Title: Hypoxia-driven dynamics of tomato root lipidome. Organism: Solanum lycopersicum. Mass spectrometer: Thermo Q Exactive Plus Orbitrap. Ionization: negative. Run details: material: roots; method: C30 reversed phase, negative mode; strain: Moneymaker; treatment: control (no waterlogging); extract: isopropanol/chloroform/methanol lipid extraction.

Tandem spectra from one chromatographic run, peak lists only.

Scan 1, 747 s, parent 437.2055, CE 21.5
112.984  100
70.277  53
61.251  8
126.680  8
331.416  8
83.691  7
139.941  7
115.687  7
73.325  6

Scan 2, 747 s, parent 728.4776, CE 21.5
279.233  100
241.217  60
158.974  37
115.919  12
71.084  7
466.292  6
100.932  6
71.088  5

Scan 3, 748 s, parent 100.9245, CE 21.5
100.925  100
71.029  13

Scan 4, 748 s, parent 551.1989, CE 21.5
112.984  100
68.994  12
253.140  9
242.745  8
182.919  8
380.440  7
158.112  7

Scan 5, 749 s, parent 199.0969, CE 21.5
199.097  100
155.106  88
156.893  34
96.924  33
166.890  25
137.096  24
155.070  17

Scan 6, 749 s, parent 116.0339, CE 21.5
99.924  100
73.028  6
100.924  5

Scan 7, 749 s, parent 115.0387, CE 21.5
99.924  100
68.994  42
71.086  10
97.930  10
71.089  9
71.080  7

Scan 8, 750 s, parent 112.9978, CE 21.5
68.994  100

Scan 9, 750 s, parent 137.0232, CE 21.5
137.023  100
93.033  73

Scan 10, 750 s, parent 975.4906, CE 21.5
149.936  100
193.926  67
146.922  31
147.920  22
192.928  20
91.930  12
90.932  11
71.085  10
71.089  7
148.938  7

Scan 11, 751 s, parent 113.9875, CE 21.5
69.998  100
68.994  99
113.987  24
70.972  18
97.930  13
70.976  8
59.049  5
70.028  5
94.112  5

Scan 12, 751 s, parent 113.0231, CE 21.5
68.994  100

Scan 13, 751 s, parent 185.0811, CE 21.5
141.091  100
185.081  69
156.893  44
140.899  30
125.096  18
123.080  11
141.055  7

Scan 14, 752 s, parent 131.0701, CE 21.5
87.044  100
131.070  50
113.925  49
85.064  41
99.924  22
69.033  12
127.987  11

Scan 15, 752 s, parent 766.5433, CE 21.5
279.233  100
766.539  24
504.309  6

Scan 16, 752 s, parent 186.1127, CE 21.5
186.113  100
125.096  68
158.892  11
142.897  5
59.012  3

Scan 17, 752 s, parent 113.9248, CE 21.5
113.925  100
68.994  93
69.998  74
97.930  13
83.093  5

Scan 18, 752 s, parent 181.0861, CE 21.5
70.059  100
181.087  80
139.075  41
136.983  39
137.059  24

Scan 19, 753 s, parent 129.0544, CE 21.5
85.028  100
129.054  39
101.023  33
99.924  28

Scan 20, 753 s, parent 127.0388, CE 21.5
83.049  100
97.269  75
52.486  35
76.444  35
77.646  32
56.329  30
54.951  29
82.770  29
75.335  29
97.785  29

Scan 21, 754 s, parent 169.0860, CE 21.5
125.096  100
169.086  41
125.059  12
97.064  8
71.049  4

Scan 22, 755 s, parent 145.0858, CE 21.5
115.919  100
100.932  35
83.049  16
101.059  15
70.974  11
145.086  10
116.919  9
99.080  9
99.924  5
116.927  5
101.932  4

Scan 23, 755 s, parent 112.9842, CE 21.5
68.994  100
112.984  9

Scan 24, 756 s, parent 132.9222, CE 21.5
115.919  100
132.922  16
100.932  5
116.919  5

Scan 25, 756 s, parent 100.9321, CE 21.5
100.932  100
73.059  2
80.976  1

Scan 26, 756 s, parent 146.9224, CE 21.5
90.932  100
91.930  29
117.917  23
102.932  23

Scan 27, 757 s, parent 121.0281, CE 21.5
121.028  100
94.028  6
55.078  4
57.916  3

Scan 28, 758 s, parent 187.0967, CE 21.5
187.097  100
125.096  49
159.893  7
158.892  7
143.898  4
126.099  3
142.897  2
169.086  2

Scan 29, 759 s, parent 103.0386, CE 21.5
57.033  100
71.026  58
103.038  39
59.049  25
71.022  24

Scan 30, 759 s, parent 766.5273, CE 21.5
279.233  100
504.309  6

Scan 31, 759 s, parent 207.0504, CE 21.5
162.982  100
71.086  57
71.083  51
162.892  34
71.090  31
81.013  22

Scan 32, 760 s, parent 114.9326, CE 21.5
114.933  100
99.924  77
68.994  35
71.081  20
71.085  15
97.930  8
71.049  8
93.903  7
79.025  7
68.986  6

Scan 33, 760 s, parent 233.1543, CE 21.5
233.154  100
70.936  6
159.065  3
188.941  2
152.195  1
138.830  1

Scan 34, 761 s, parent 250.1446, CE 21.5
250.145  100
134.986  6
95.889  3
204.980  3
79.997  3

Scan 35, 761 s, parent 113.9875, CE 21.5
69.998  100
68.994  90
113.988  20
97.930  17

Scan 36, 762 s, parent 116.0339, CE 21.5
99.924  100
73.028  9
100.924  6

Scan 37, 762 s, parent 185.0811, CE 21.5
141.091  100
185.081  54
156.893  46
140.899  37
125.096  17
104.916  6
52.925  6
83.066  6

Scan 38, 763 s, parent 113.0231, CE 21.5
68.994  100

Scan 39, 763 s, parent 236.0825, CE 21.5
178.040  100
176.025  71
236.083  26
103.919  23
174.009  23
91.930  19
169.191  16
233.750  15
96.968  15
188.809  15
226.784  14
54.028  13

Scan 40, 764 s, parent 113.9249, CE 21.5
113.925  100
68.994  80
69.998  69
97.930  7
82.101  4
71.035  3
